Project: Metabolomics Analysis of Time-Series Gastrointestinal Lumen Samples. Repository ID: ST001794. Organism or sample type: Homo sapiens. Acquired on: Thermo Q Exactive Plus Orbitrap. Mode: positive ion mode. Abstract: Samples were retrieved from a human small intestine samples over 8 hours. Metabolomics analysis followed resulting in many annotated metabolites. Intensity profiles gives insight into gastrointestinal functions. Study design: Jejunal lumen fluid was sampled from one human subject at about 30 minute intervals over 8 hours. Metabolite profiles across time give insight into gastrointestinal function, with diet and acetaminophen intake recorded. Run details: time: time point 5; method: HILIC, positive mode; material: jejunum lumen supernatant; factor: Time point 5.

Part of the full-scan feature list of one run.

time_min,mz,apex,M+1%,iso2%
8.37,266.1607,1.4e6,11,-
8.37,454.2285,8.5e5,17,-
8.37,206.1030,6.0e5,-,-
8.37,175.1082,3.1e5,-,-
8.37,321.0801,3.0e5,-,-
8.37,397.1720,2.3e5,-,-
8.37,280.1398,2.1e5,-,-
8.38,102.1280,1.4e6,-,-
8.38,306.0495,9.5e5,9,-
8.38,403.1599,5.6e5,15,-
8.38,328.0315,4.7e5,-,-
8.38,319.0645,2.6e5,-,-
8.38,102.0552,2.5e5,-,-
8.38,120.0659,1.5e6,-,-
8.38,72.0810,1.3e6,-,-
8.38,161.0925,1.2e6,-,-
8.38,269.1617,9.3e5,16,-
8.38,381.1778,5.5e5,-,-
8.38,144.0660,3.9e5,-,-
8.38,169.0613,3.6e5,-,-
8.38,489.2832,3.1e5,80,-
8.38,112.0872,2.6e5,-,-
8.38,164.0298,2.3e5,-,-
8.38,369.1756,2.3e5,-,-
8.38,195.1232,2.1e5,-,-
8.38,124.0910,2.0e5,-,-
8.38,351.1074,2.0e5,-,-
8.38,493.2414,2.0e5,-,-
8.38,347.1935,2.0e5,-,-
8.39,373.2820,9.0e5,18,-
8.39,203.1144,8.6e5,9,10
8.39,173.0926,6.0e5,-,-
8.39,107.0866,4.7e5,-,-
8.39,79.0916,4.3e5,-,-
8.40,72.0810,1.5e6,-,-
8.40,293.0851,2.5e5,-,-
8.40,351.1272,2.3e5,-,-
8.40,310.1402,2.0e5,-,-
8.41,244.1300,4.3e5,-,-
8.41,142.0042,1.8e5,-,-
8.42,247.1297,3.2e5,-,-
8.42,269.1137,2.1e5,-,-
8.42,83.0606,7.5e5,-,-
8.42,317.1830,5.3e5,-,-
8.42,339.1648,3.2e5,-,-
8.42,288.1562,2.8e5,-,-
8.43,232.1298,3.5e5,-,-
8.43,333.1777,3.4e5,20,-
8.43,323.0956,3.2e5,-,-
8.43,254.1118,2.4e5,-,-
8.43,285.0589,2.1e5,-,-
8.46,118.0654,2.5e6,-,-
8.46,161.0925,1.5e6,7,-
8.46,183.0747,2.4e5,-,-
8.46,346.0555,1.9e5,-,-
8.46,396.1865,7.2e5,18,-
8.46,374.2043,3.9e5,20,-
8.46,468.2440,3.2e5,-,-
8.47,303.1672,5.7e5,5,-
8.47,214.1456,5.2e5,-,-
8.47,273.1088,4.6e5,-,-
8.47,325.1493,3.5e5,-,-
8.47,446.2620,2.9e5,-,-
8.47,320.2083,2.7e5,39,-
8.48,205.1187,5.8e5,-,-
8.48,178.9930,2.1e5,-,-
8.49,102.1280,1.5e6,-,-
8.49,458.3349,1.4e6,22,-
8.49,390.1981,1.1e6,19,-
8.49,183.0868,8.4e5,-,-
8.49,401.2881,6.3e5,21,-
8.49,300.1086,3.6e5,-,-
8.49,416.1422,2.0e5,-,-
8.50,72.0811,1.3e6,-,-
8.50,122.0967,7.6e5,-,-
8.50,173.0925,7.0e5,-,-
8.50,373.2566,3.6e5,-,-
8.50,332.1560,2.5e5,-,-
8.50,202.0692,1.0e6,-,-
8.51,75.1000,1.5e6,-,-
8.51,360.1872,6.6e5,-,-
8.51,258.1108,4.4e5,-,-
8.51,76.0395,4.2e5,-,-
8.51,575.3545,3.3e5,73,-
8.51,541.3472,2.0e5,-,-
8.51,319.0649,1.9e5,-,-
8.52,224.1135,1.3e6,-,-
8.52,387.2725,8.2e5,19,-
8.52,700.3531,2.5e5,40,-
8.53,127.0392,8.0e5,-,-
8.53,74.1081,2.6e5,-,-
8.53,432.2464,2.2e5,-,-
8.54,163.0604,9.9e5,-,-
8.54,418.1566,6.3e5,-,-
8.54,522.2043,6.2e5,24,-
8.54,175.1082,2.0e5,-,-
8.55,75.1000,1.4e6,-,-
8.55,345.1778,8.0e5,15,-
8.55,99.0443,6.5e5,-,-
8.55,451.2674,3.7e5,-,-
